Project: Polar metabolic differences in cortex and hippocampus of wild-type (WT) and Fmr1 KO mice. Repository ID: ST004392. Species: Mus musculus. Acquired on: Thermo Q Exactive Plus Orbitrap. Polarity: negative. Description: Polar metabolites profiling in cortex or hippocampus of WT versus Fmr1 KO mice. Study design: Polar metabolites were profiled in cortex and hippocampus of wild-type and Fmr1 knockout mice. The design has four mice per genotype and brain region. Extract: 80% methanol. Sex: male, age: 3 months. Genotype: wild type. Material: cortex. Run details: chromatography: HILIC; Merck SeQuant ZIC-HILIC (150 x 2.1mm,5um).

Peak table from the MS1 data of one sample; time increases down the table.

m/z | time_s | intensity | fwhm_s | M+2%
175.061 | 495 | 5.1e4 | 6 | -
232.082 | 495 | 5.0e4 | 26 | -
96.008 | 495 | 4.3e4 | 11 | -
385.146 | 495 | 4.2e4 | 8 | -
164.115 | 495 | 4.1e4 | 7 | -
228.987 | 495 | 3.5e4 | 6 | -
82.040 | 495 | 3.4e4 | 10 | -
402.165 | 495 | 2.4e5 | 10 | -
161.044 | 496 | 3.2e5 | 4 | -
302.100 | 496 | 3.1e5 | 23 | -
206.030 | 496 | 2.6e5 | 83 | -
88.036 | 496 | 2.6e5 | 6 | -
145.054 | 496 | 2.3e5 | 10 | -
113.054 | 496 | 1.6e5 | 25 | -
88.003 | 496 | 1.3e5 | 18 | -
275.089 | 496 | 9.0e4 | 14 | -
203.056 | 496 | 8.0e4 | 23 | -
213.078 | 496 | 7.1e4 | 170 | -
429.171 | 496 | 4.1e4 | 7 | -
299.100 | 497 | 8.1e4 | 12 | -
346.116 | 497 | 4.4e4 | 9 | -
538.271 | 497 | 3.1e4 | 6 | -
139.983 | 498 | 2.8e5 | 11 | -
257.078 | 498 | 2.7e5 | 9 | -
381.110 | 498 | 1.2e5 | 14 | -
145.078 | 498 | 9.5e4 | 14 | -
145.042 | 498 | 8.3e4 | 10 | -
276.131 | 498 | 8.0e4 | 8 | -
90.970 | 498 | 6.2e4 | 17 | -
162.957 | 498 | 5.7e4 | 53 | -
116.034 | 498 | 5.6e4 | 10 | -
307.067 | 498 | 5.4e4 | 8 | -
407.201 | 498 | 3.7e4 | 7 | -
302.055 | 498 | 7.6e4 | 13 | -
346.103 | 498 | 6.0e4 | 8 | -
346.261 | 498 | 5.4e4 | 6 | -
314.088 | 498 | 4.1e4 | 8 | -
386.148 | 498 | 3.2e4 | 6 | -
337.089 | 499 | 2.8e5 | 7 | -
173.045 | 499 | 1.5e5 | 13 | -
84.044 | 499 | 1.4e5 | 16 | -
277.059 | 499 | 1.4e5 | 7 | -
187.108 | 499 | 8.2e4 | 14 | -
514.108 | 499 | 7.3e4 | 9 | -
336.106 | 499 | 7.2e4 | 9 | -
259.057 | 499 | 5.6e4 | 16 | -
285.073 | 499 | 5.2e4 | 11 | -
113.047 | 499 | 4.2e4 | 16 | -
175.115 | 499 | 3.6e4 | 7 | -
93.016 | 499 | 3.6e4 | 7 | -
266.071 | 499 | 3.1e4 | 14 | -
327.309 | 499 | 3.1e4 | 18 | -
493.053 | 500 | 1.3e5 | 8 | -
294.029 | 500 | 6.0e4 | 13 | -
101.071 | 501 | 3.0e5 | 16 | -
298.024 | 501 | 1.5e5 | 6 | -
247.039 | 501 | 1.4e5 | 12 | -
98.023 | 501 | 1.4e5 | 24 | -
364.091 | 501 | 1.1e5 | 16 | -
126.055 | 501 | 7.8e4 | 10 | -
249.055 | 501 | 6.3e4 | 16 | -
100.075 | 501 | 4.2e4 | 7 | -
168.014 | 501 | 4.0e4 | 7 | -
74.992 | 501 | 4.0e4 | 6 | -
321.083 | 501 | 3.6e4 | 8 | -
536.068 | 501 | 3.5e4 | 7 | -
298.247 | 501 | 3.4e4 | 10 | -
186.114 | 501 | 3.2e4 | 7 | -
490.150 | 501 | 9.8e4 | 17 | -
365.135 | 502 | 2.7e5 | 17 | -
125.034 | 502 | 2.5e5 | 16 | -
165.018 | 502 | 2.5e5 | 17 | -
124.019 | 502 | 1.3e5 | 10 | -
313.113 | 502 | 1.3e5 | 8 | -
232.065 | 502 | 1.2e5 | 10 | -
636.176 | 502 | 6.8e4 | 7 | -
107.049 | 502 | 6.7e4 | 26 | -
511.161 | 502 | 6.7e4 | 6 | -
99.055 | 502 | 6.7e4 | 7 | -
192.022 | 502 | 5.7e4 | 8 | -
380.092 | 502 | 5.7e4 | 7 | -
270.216 | 502 | 5.4e4 | 23 | -
97.039 | 502 | 4.9e4 | 14 | -
241.181 | 502 | 4.8e4 | 4 | -
333.059 | 502 | 4.6e4 | 3 | -
73.568 | 502 | 4.4e4 | 6 | -
438.116 | 502 | 3.7e4 | 11 | -
507.150 | 502 | 3.6e4 | 7 | -
335.045 | 502 | 3.4e4 | 8 | -
653.140 | 502 | 8.7e4 | 10 | -
372.053 | 502 | 6.2e4 | 13 | -
285.022 | 502 | 3.4e4 | 11 | -
787.118 | 503 | 3.2e5 | 13 | -
316.034 | 503 | 2.5e5 | 8 | -
292.059 | 503 | 2.5e5 | 10 | -
123.995 | 503 | 1.4e5 | 8 | -
145.118 | 503 | 9.8e4 | 6 | -
183.040 | 503 | 9.6e4 | 10 | -
145.074 | 503 | 8.2e4 | 8 | -
182.045 | 503 | 6.2e4 | 6 | -
